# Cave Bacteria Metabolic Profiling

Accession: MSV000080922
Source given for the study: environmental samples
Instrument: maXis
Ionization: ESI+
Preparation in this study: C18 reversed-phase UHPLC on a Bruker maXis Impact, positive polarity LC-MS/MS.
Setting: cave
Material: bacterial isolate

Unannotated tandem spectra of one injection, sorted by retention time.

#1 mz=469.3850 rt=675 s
132.9968	9
158.9918	13
170.0478	9
174.9890	12
183.0506	10
185.0127	12
189.0054	10
199.0249	9
203.0212	8
209.0900	8
229.0344	7
273.0877	8
287.1842	10
295.1084	8
339.1858	9
401.1388	11
466.5261	11
469.3840	100

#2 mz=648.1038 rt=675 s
175.1346	19
187.1340	14
255.0623	20
321.2600	17
379.2409	25
380.2500	16
389.2513	28
409.2628	24
438.2910	17
438.7848	16
447.2911	17
563.3755	22
584.4105	18
612.4216	21
621.4238	28
645.4953	23
646.4999	21
648.1029	100

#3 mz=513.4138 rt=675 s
124.9636	11
149.0514	10
156.0306	10
186.0778	10
212.1026	12
223.1390	11
235.0099	10
252.1279	11
256.2619	17
274.2657	11
283.2632	16
297.2156	10
328.2233	14
343.2204	19
345.2103	12
347.1055	11
364.0273	10
513.4102	100

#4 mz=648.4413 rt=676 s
99.0852	16
117.0919	20
313.1978	17
343.2245	28
351.2209	20
389.2444	18
447.2854	16
483.1385	15
496.3227	16
505.3260	14
506.3452	14
554.8943	15
583.3922	17
621.4206	16
644.6617	14
645.4888	38
646.4872	18
648.4432	100

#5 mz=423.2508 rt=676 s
126.9656	77
126.9821	65
131.0020	57
152.9969	57
158.0183	62
158.9937	74
170.9931	56
173.0131	78
174.9904	85
176.9866	66
184.9868	70
185.0103	89
189.0089	95
193.0125	62
199.0023	60
199.0257	100
341.2016	60
359.2050	69

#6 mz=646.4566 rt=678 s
312.6888	40
313.1965	41
331.2136	39
351.2188	46
379.7464	53
379.7851	44
380.7491	81
389.2502	83
409.2706	74
429.2825	52
438.2884	96
447.2961	81
467.2986	43
467.8117	40
496.3320	55
505.3297	95
554.3718	49
621.4113	100

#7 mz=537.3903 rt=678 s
103.0759	10
111.0381	9
199.0567	11
234.8886	9
243.0268	9
280.2317	10
283.2712	12
287.1350	11
313.1458	10
313.1986	10
325.2088	17
344.2560	10
363.0986	11
473.1502	11
476.1166	12
489.3141	10
535.3221	33
537.3925	100

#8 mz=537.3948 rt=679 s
90.9796	10
174.0106	9
177.0153	9
199.0765	9
205.1293	7
220.0086	7
228.0982	9
253.0758	8
291.7988	7
293.2030	8
301.1317	8
315.0096	8
336.8064	8
369.2116	8
399.8301	7
409.0080	7
535.3220	31
537.3906	100

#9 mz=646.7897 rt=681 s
175.1321	46
322.2010	56
331.2066	59
342.7201	49
371.2430	69
389.2527	72
390.2679	52
408.7668	44
409.2655	52
438.2884	100
438.7873	60
447.2937	61
467.3052	61
467.8234	65
496.8298	54
505.3327	61
603.4078	52
621.4186	68

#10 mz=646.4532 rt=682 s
87.0443	53
99.0841	49
157.1030	52
215.1445	49
351.2238	68
380.2479	58
389.2525	63
390.2499	49
409.2722	76
438.2902	51
438.7917	84
447.2907	96
467.3072	100
505.3372	48
506.3377	57
563.3762	73
564.3911	54
621.4127	70

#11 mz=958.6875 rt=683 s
99.0812	90
101.0944	34
117.0892	82
175.1339	48
186.1261	38
233.1703	42
244.1659	33
264.1763	47
331.2129	32
389.2520	59
505.3278	49
563.3786	46
621.4199	39
679.4582	100
737.5046	59
795.5347	53
853.5776	32
911.6178	53

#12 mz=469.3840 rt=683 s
144.9955	7
156.0182	7
169.0142	8
171.0002	7
172.9895	9
179.0761	7
189.0232	7
195.0723	10
203.0336	8
208.0233	7
217.1346	7
225.0405	7
229.0376	7
261.0880	7
268.0749	8
307.1113	9
335.1924	7
469.3852	100

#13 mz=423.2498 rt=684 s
98.9627	36
143.0032	66
146.9839	42
157.0367	35
160.9890	38
170.9958	100
173.0124	48
174.9892	71
179.0001	48
181.0521	38
183.0448	35
185.0101	76
189.0012	54
199.0064	46
199.0285	44
213.0409	41
241.0726	35
322.1479	41

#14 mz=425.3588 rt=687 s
116.9753	27
130.9987	18
155.0158	21
158.9921	21
167.0368	18
170.9960	27
174.9916	46
176.9843	34
181.0471	22
183.0479	18
184.9867	27
185.0122	24
187.0072	23
198.9996	20
200.0191	20
209.0813	18
342.2013	24
425.3595	100

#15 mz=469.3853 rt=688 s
133.1002	9
138.1324	9
160.0412	9
172.1460	10
174.9882	14
178.9830	9
181.0151	8
194.0325	10
209.0452	9
229.0328	10
280.7978	9
285.1513	9
287.1803	10
299.1344	10
335.1450	10
340.1917	9
383.2563	8
469.3856	100

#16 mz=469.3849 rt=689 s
97.0323	8
169.0288	8
170.9987	11
174.0158	13
184.9840	8
191.0008	13
211.0069	12
219.9877	8
229.0495	8
237.1046	8
239.1105	8
241.1095	9
255.1068	8
287.1650	10
301.2209	8
331.1939	8
339.1767	10
469.3849	100

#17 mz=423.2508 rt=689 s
116.9776	50
117.9584	45
142.9985	49
151.0050	57
170.9970	100
173.0118	75
174.0132	45
174.9913	51
176.9861	47
181.0561	51
184.9884	73
185.0111	59
187.0233	85
189.0048	76
195.0662	80
199.0020	62
321.1478	50
341.1945	67

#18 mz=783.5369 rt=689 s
233.1742	12
351.7352	9
371.2338	11
379.2316	12
400.2585	10
409.2654	10
409.7744	13
438.2860	14
438.7857	12
467.3093	14
496.3267	9
525.8592	14
554.3706	15
554.8584	9
563.3705	9
583.3981	13
583.8827	10
783.5398	100

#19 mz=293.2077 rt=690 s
77.0376	8
111.0465	8
115.9651	100
117.9611	39
119.9563	19
126.9702	9
133.9735	11
137.0947	8
154.9499	7
159.1322	9
175.1110	7
180.8520	8
193.2027	9
195.9672	11
229.9550	8
236.1322	8
247.9704	8
291.1302	8

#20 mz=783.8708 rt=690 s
117.0885	11
157.1256	9
175.1342	8
186.1320	8
233.1710	8
342.2160	8
409.2625	11
409.7725	15
438.2857	14
438.7910	8
467.3099	14
496.3209	8
496.8333	9
505.3331	9
554.3653	10
621.4146	8
641.4432	9
783.8735	100

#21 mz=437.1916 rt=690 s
93.0704	11
133.1071	11
143.9988	19
157.0207	14
160.9881	18
169.0048	13
174.9887	12
176.9914	24
185.0085	19
213.0369	15
216.0726	11
226.0704	13
247.0672	12
283.1209	12
331.1866	15
383.1941	13
435.2335	15
437.1923	100

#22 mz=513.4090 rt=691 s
101.0698	8
179.1027	10
181.9470	8
211.0965	10
232.0691	11
237.0679	8
256.2631	10
257.2671	9
280.8744	9
283.2583	10
283.2839	18
343.2267	14
352.1641	9
379.2007	10
433.2436	9
492.0223	10
511.4201	9
513.4090	100

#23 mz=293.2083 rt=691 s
98.9607	12
110.0976	11
115.9646	84
117.9597	100
119.0838	9
119.9558	27
126.9672	29
128.9637	10
133.9270	10
133.9726	10
135.9685	11
180.8574	10
180.9670	10
185.1381	10
211.9434	10
229.9589	16
252.9683	13
283.0707	11

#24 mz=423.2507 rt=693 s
116.1070	35
117.9551	42
145.0135	35
155.0365	37
158.9925	54
167.0387	56
170.9934	74
173.0123	50
174.9956	44
184.9810	100
185.0121	36
195.0683	35
201.0231	54
209.0841	40
223.1019	40
255.0905	39
256.0951	35
341.1972	58

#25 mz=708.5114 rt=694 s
383.1415	5
384.1378	5
439.2010	25
440.2030	11
495.2659	64
496.2675	30
497.2697	8
551.3266	100
552.3336	37
553.3356	18
607.3887	94
608.3950	35
609.3973	10
663.4537	84
664.4559	48
665.4601	16
708.5015	5

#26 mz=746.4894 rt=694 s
84.0444	38
84.0596	14
182.9781	15
325.2090	20
439.2077	20
495.2663	91
496.2700	34
497.2610	19
513.3192	15
551.3241	100
552.3298	67
553.3311	17
607.3889	94
608.3934	78
663.4485	73
664.4586	47
665.4455	15
744.5316	17

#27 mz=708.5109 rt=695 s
181.9498	5
363.1710	6
439.2034	23
440.2136	7
495.2640	67
495.3366	5
496.2687	27
497.2734	4
551.3276	100
552.3300	37
553.3325	12
607.3892	77
607.5479	5
608.3940	35
609.3944	7
663.4531	60
664.4584	41
665.4569	9

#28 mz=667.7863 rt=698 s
101.0978	16
259.0845	15
344.2268	16
365.1301	16
371.2476	24
379.1892	15
409.2758	23
409.7608	15
447.2894	23
487.3182	18
495.3268	15
505.3287	20
561.3465	15
563.3730	27
603.4060	26
622.0272	15
665.4335	16
667.7865	100

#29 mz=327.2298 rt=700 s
161.0109	9
174.9918	10
192.8721	18
204.8748	10
215.8896	15
217.8895	12
220.8674	21
230.8692	10
232.8639	16
233.8988	18
235.9000	13
238.8817	15
243.8843	19
245.8829	8
258.8830	15
261.8952	11
325.2167	9
327.2295	100

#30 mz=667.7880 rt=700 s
117.0895	12
175.1358	18
203.0989	10
255.1593	12
343.2185	12
380.2531	15
389.2505	19
409.2609	13
438.7884	11
447.2942	19
467.3123	18
467.8193	16
506.3377	10
525.8527	11
554.8779	14
563.3821	12
621.4207	14
667.7883	100

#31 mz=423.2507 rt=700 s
116.9856	60
153.0193	43
159.0004	78
167.0127	63
167.0396	41
173.0049	88
174.9917	100
185.0154	46
187.0048	48
191.0026	44
199.0011	43
199.0269	60
213.0434	45
233.0787	42
269.1062	44
321.1439	37
341.1982	71
421.2296	38

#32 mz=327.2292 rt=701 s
115.9627	26
116.9746	10
133.1003	11
192.8753	22
210.8840	10
215.8885	24
217.8888	13
220.8694	18
222.8659	12
228.8923	10
230.8619	9
233.8997	18
235.8929	14
238.8757	23
243.8794	10
245.8781	12
325.2173	10
327.2283	100

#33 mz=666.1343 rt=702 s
157.1041	51
314.2025	41
351.2225	40
371.2381	51
380.2489	40
389.2453	100
409.2598	72
409.7775	40
438.2848	63
447.2899	69
467.2987	62
496.8265	41
505.3342	70
525.8442	73
563.3782	40
621.4169	64
622.4285	42
663.4500	45

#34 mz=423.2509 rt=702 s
157.0195	54
158.9968	68
167.0098	84
167.0337	55
170.9960	62
173.0112	100
174.9895	73
177.0023	54
184.9874	57
189.0037	67
195.0726	49
198.9996	80
199.0310	57
219.1017	46
321.1524	46
377.2220	85
421.2289	51
421.3041	56

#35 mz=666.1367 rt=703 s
117.0910	100
186.1227	58
233.1780	43
313.2040	54
342.7218	38
350.7223	40
351.2290	65
372.2465	40
380.2464	40
389.2506	74
438.7890	41
447.2893	50
467.8075	43
525.3513	38
554.8609	44
563.3708	37
583.3906	39
621.4299	40

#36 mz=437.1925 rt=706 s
98.9746	15
115.9605	11
139.0662	11
149.0227	11
154.8884	11
171.0005	11
172.9739	13
173.0056	11
174.9885	13
183.0050	13
201.1630	13
267.1100	16
269.0881	11
284.0985	13
309.1281	11
327.2258	17
339.0136	12
437.1923	100

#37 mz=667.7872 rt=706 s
117.0894	3
313.1974	6
351.2256	3
371.2462	4
380.2470	6
389.2479	9
409.2704	3
438.2843	4
438.7905	4
447.2937	9
467.3080	4
496.3339	5
505.3406	7
525.3491	3
554.3673	4
563.3706	6
584.8941	3
667.7864	100

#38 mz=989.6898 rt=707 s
97.0637	6
99.0782	11
117.0873	9
175.1346	9
186.1272	9
233.1753	9
331.2285	7
389.2528	12
481.0222	6
506.3370	6
563.3820	8
564.3773	7
621.4104	9
679.4688	8
737.4907	10
795.5450	11
853.5821	10
989.6844	100

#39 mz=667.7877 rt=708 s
175.1287	7
233.1726	7
380.7532	12
389.2505	11
409.2652	8
429.2738	6
438.2835	12
447.2956	8
448.3003	6
496.3264	9
505.3345	14
525.3560	6
525.8527	7
554.3722	6
563.3820	11
621.4184	8
622.4169	6
667.7875	100

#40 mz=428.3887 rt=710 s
95.0842	14
138.9771	13
170.9939	25
172.9888	27
184.9850	13
185.0072	19
187.1179	13
189.0063	19
199.0205	20
201.0204	21
205.0254	14
209.0864	13
215.0338	15
253.0253	13
269.2316	19
313.3081	15
426.3663	26
428.3866	100

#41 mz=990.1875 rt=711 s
115.0813	6
117.0919	7
155.1159	6
157.1068	6
175.1299	8
215.1379	6
391.2519	6
563.3770	7
621.4156	13
622.4182	6
677.4293	7
679.4523	8
680.4229	5
680.4706	9
795.5422	12
912.6290	7
984.6655	6
990.1891	100

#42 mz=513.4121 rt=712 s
77.1058	6
84.0432	7
90.9777	13
104.9737	6
116.9869	7
148.0002	8
161.0815	7
163.1112	6
184.9787	6
185.1355	7
256.2607	10
283.2586	11
287.1910	7
339.1454	6
343.2328	15
401.2665	7
511.2544	6
513.4125	100

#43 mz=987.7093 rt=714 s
99.0817	53
117.0927	66
137.1018	45
157.1212	59
175.1348	44
186.1252	46
273.1816	100
274.1922	47
291.2202	45
389.2551	49
447.2921	67
488.3039	45
505.3286	77
506.3334	67
622.4171	67
853.5712	58
912.6155	50
912.6579	49

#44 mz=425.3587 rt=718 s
116.9727	18
153.0194	16
156.9843	23
158.9917	17
165.0243	18
170.9956	17
172.9943	15
174.9926	37
177.0063	16
181.0486	15
184.9852	17
186.9974	27
189.0069	31
199.0100	19
246.9784	16
253.0663	17
287.1586	18
425.3605	100

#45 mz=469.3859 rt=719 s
90.9758	8
168.0320	9
169.0203	8
169.0617	8
170.9901	8
171.9957	8
181.0524	7
198.0206	7
199.0282	12
211.0330	8
217.0497	8
229.0648	9
251.0418	8
335.1487	13
339.1588	7
401.3141	9
421.2426	9
469.3853	100

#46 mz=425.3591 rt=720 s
131.0004	21
143.0027	15
145.0176	13
147.0031	14
158.9967	14
170.9938	17
174.9921	14
176.9852	15
181.0481	17
185.0078	13
187.0071	12
199.0237	14
205.0211	17
213.0418	14
269.1010	15
341.1976	14
423.2630	14
425.3601	100

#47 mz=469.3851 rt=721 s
144.9880	8
145.0215	7
149.1291	8
167.0363	7
170.9986	9
185.0122	7
188.9976	10
195.0676	9
226.0315	9
238.0543	8
251.0497	9
253.0694	7
321.2315	7
337.1641	8
341.1724	8
466.5214	11
467.2359	9
469.3849	100

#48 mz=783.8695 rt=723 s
97.0693	11
115.0791	10
117.0966	10
186.1266	9
209.1315	10
210.0408	11
374.2278	9
408.2526	9
409.2671	10
439.3678	9
447.2875	9
467.3064	13
496.3331	24
496.8401	9
505.3447	9
525.3410	14
679.4531	15
783.8643	100

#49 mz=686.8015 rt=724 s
99.1209	11
371.2397	16
380.2442	15
389.2489	20
437.2819	12
438.2813	17
467.3081	17
496.3317	14
496.8200	17
505.3302	14
506.3304	11
525.3487	19
546.0294	11
621.4262	12
633.8521	11
678.6197	11
679.4545	12
686.7983	100

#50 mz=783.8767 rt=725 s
124.0897	15
157.0977	15
157.1152	20
186.1240	29
261.0367	14
315.2144	15
351.2145	14
409.7638	15
437.2747	14
467.3086	16
467.8023	15
496.3356	25
496.8338	24
611.8959	15
612.4239	20
613.4113	22
699.4943	24
783.8690	100

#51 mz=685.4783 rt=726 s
157.1034	56
175.1334	52
186.1234	53
255.1576	50
314.2074	36
379.2394	36
380.2455	85
389.2551	100
438.2825	48
438.7881	57
447.2901	81
466.2942	48
467.3137	60
506.3289	43
524.3422	50
525.8484	46
621.4232	56
679.4540	57

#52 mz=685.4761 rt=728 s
186.1230	50
244.1625	49
255.1640	48
273.1870	43
331.2060	47
380.7458	69
389.2490	99
390.2509	43
438.2895	61
447.2904	100
496.3204	47
496.8405	68
505.3351	80
525.3448	50
525.8457	45
554.3691	43
563.3764	43
621.4791	48

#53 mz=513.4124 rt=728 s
107.9660	11
121.0615	11
122.1092	11
123.0070	11
127.0947	10
246.0795	14
254.0380	11
255.0497	10
256.2627	33
274.2809	19
281.1477	10
283.2614	32
308.8310	10
327.2123	10
327.2411	10
349.1900	10
465.2132	10
513.4116	100

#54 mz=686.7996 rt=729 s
117.0880	9
186.1237	13
215.1416	10
342.2140	9
380.2549	7
380.7527	9
409.2673	22
438.7877	8
447.2937	10
466.2983	8
467.3042	7
467.8031	7
468.3145	9
496.3284	12
505.3328	9
621.4173	13
679.4492	12
686.8008	100

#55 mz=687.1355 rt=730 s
233.1722	5
322.2038	5
350.2123	5
380.2554	12
409.7696	7
438.2881	12
438.7920	9
439.2928	6
447.2927	15
467.3087	7
467.8095	7
525.8524	7
545.3586	8
563.3712	6
621.4161	9
679.4547	5
685.4399	17
687.1357	100

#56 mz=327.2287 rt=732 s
115.9637	23
117.9599	7
118.9703	8
192.8730	16
202.8640	9
210.8818	9
215.8921	19
220.8686	17
230.8815	10
233.8990	13
234.8986	10
235.8955	9
239.8837	12
240.8797	8
243.8895	7
245.8787	8
325.2129	11
327.2291	100

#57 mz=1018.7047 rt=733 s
99.0833	8
157.1052	9
175.1329	14
206.1470	8
215.1461	11
233.1738	9
293.3493	9
447.2612	10
451.1075	8
505.3330	11
545.3889	8
563.3679	12
621.4250	9
622.3395	8
796.5508	9
963.9611	9
1010.6766	9
1018.7117	100

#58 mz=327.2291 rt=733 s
115.9656	16
176.8557	10
192.8712	18
194.8947	10
202.8701	9
212.8857	15
215.8898	33
217.8833	10
218.8792	8
220.8699	17
228.8896	9
230.8661	21
233.8959	16
235.8992	14
238.8791	18
243.8829	19
261.8988	10
327.2282	100

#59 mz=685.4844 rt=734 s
117.0906	69
186.1243	40
313.1947	65
380.2413	43
389.2522	53
409.2599	76
409.7709	68
438.2861	58
438.7876	57
447.2921	89
467.3045	67
468.3139	41
505.3294	51
525.3414	63
525.8544	43
563.3747	66
621.4211	68
679.4633	100

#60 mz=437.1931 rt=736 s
86.1002	9
116.9783	10
134.9951	10
158.9618	9
158.9944	13
179.0442	8
189.0192	12
231.0498	12
266.1682	9
284.1822	12
293.0581	8
303.1200	10
304.0882	11
313.1678	14
314.1635	8
331.1794	11
345.1346	9
437.1905	100

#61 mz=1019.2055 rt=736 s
87.0453	10
157.1002	8
186.1240	14
215.1461	10
234.1876	7
244.1532	7
275.0453	8
307.2611	8
447.4739	7
490.8767	7
621.4318	7
679.4568	9
686.8152	7
737.4958	8
795.5378	13
853.5944	7
1017.6586	7
1019.2104	100

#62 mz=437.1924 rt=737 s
131.0079	11
140.0641	10
146.9164	13
149.0236	10
153.0531	12
176.9915	10
182.0650	11
183.0292	10
187.0471	14
189.0029	19
190.8615	14
203.0399	10
232.9967	11
301.1481	10
313.1566	10
327.2250	15
333.1720	17
437.1939	100

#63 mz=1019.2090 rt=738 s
87.0545	15
117.0923	28
157.1192	23
215.1474	13
349.1082	15
389.2530	17
505.3324	22
603.4175	18
621.4104	17
679.4590	13
686.9661	13
737.4976	15
737.5404	13
738.5009	22
739.5158	15
853.5731	14
911.6354	15
1019.2105	100

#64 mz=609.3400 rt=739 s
140.0686	12
162.0188	11
189.1571	11
190.0193	10
294.2145	10
296.0449	11
299.2479	12
311.1198	10
313.1777	12
319.2254	12
327.2374	12
373.2017	12
400.9916	15
427.1483	11
441.2113	10
443.2219	11
444.0843	10
609.3386	100

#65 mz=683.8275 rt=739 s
117.0917	56
175.1352	58
186.1235	47
380.2480	62
389.2480	100
409.2672	76
429.2853	47
438.2880	66
447.2946	56
467.3066	52
467.7955	51
505.3331	52
525.3518	45
554.8650	42
555.3835	42
563.3812	44
679.4579	50
681.4156	40

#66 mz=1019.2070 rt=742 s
115.0785	8
177.1158	8
186.1213	8
193.1476	9
206.1412	10
289.1530	9
374.2317	11
621.4208	12
622.4215	9
680.9725	9
737.4944	12
738.4911	10
796.5466	8
803.5789	10
853.5936	13
853.6412	8
911.6369	15
1019.2127	100

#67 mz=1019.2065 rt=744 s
115.0728	13
117.0897	22
157.1250	14
158.1184	15
186.1296	15
244.1533	15
302.2021	16
389.2512	16
474.1631	17
526.7000	14
534.3826	17
563.3716	16
621.4202	15
679.4630	17
737.4843	16
853.5898	15
854.5864	15
1019.2059	100

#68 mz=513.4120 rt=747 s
102.0896	7
142.9347	7
170.9928	12
174.9928	8
177.0180	8
193.0013	8
206.1870	10
243.0675	7
256.2628	14
257.2641	9
283.2644	9
304.1057	7
338.3442	8
341.2066	11
343.2213	11
343.2761	9
470.3016	7
513.4125	100

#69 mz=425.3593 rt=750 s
116.9840	17
131.0082	14
141.9904	13
144.9970	18
152.9966	20
158.9933	19
167.0339	16
170.9964	15
174.9906	19
181.0581	15
189.0060	28
199.0027	18
201.0419	13
209.0806	19
343.1958	14
361.1973	16
378.2571	17
425.3594	100

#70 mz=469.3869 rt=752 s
90.0492	8
146.0023	7
179.0098	10
185.0111	8
199.0290	7
199.0851	7
203.0205	10
233.0332	7
239.1106	7
275.1311	7
310.2091	7
339.1703	7
339.2077	8
357.2076	7
375.2439	8
398.1708	7
405.1542	8
469.3870	100

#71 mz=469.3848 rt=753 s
90.9758	11
128.9682	9
135.0473	9
140.0709	9
143.0035	9
172.9816	9
176.9983	14
184.9813	15
189.0037	9
269.1010	10
307.1496	10
331.0420	9
337.2516	10
339.0940	11
339.1799	15
464.3755	11
467.5363	10
469.3850	100

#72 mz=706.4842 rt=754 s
117.0946	33
165.0921	15
286.8624	11
380.2477	14
389.2495	14
409.2693	17
429.2766	12
447.2968	12
448.2941	13
505.3335	12
506.3451	11
563.3768	12
564.3862	11
583.9109	11
679.4595	15
701.5048	13
703.5429	12
706.4857	100

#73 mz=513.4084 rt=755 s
181.9416	10
183.9931	11
201.0445	10
239.1136	11
283.2575	25
284.2625	14
305.2469	9
315.7261	10
317.0909	11
327.2309	10
338.1867	9
343.2307	10
412.1576	9
412.2827	9
469.3593	10
470.4089	9
511.2657	17
513.4113	100

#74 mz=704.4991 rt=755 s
108.0879	46
117.0956	51
175.1399	58
233.1774	45
273.9682	43
313.1964	58
371.2275	54
373.2371	51
380.2453	58
389.2440	55
409.2624	79
409.7732	54
438.2824	91
447.2933	100
467.8156	57
525.3568	90
583.3827	48
699.1219	51
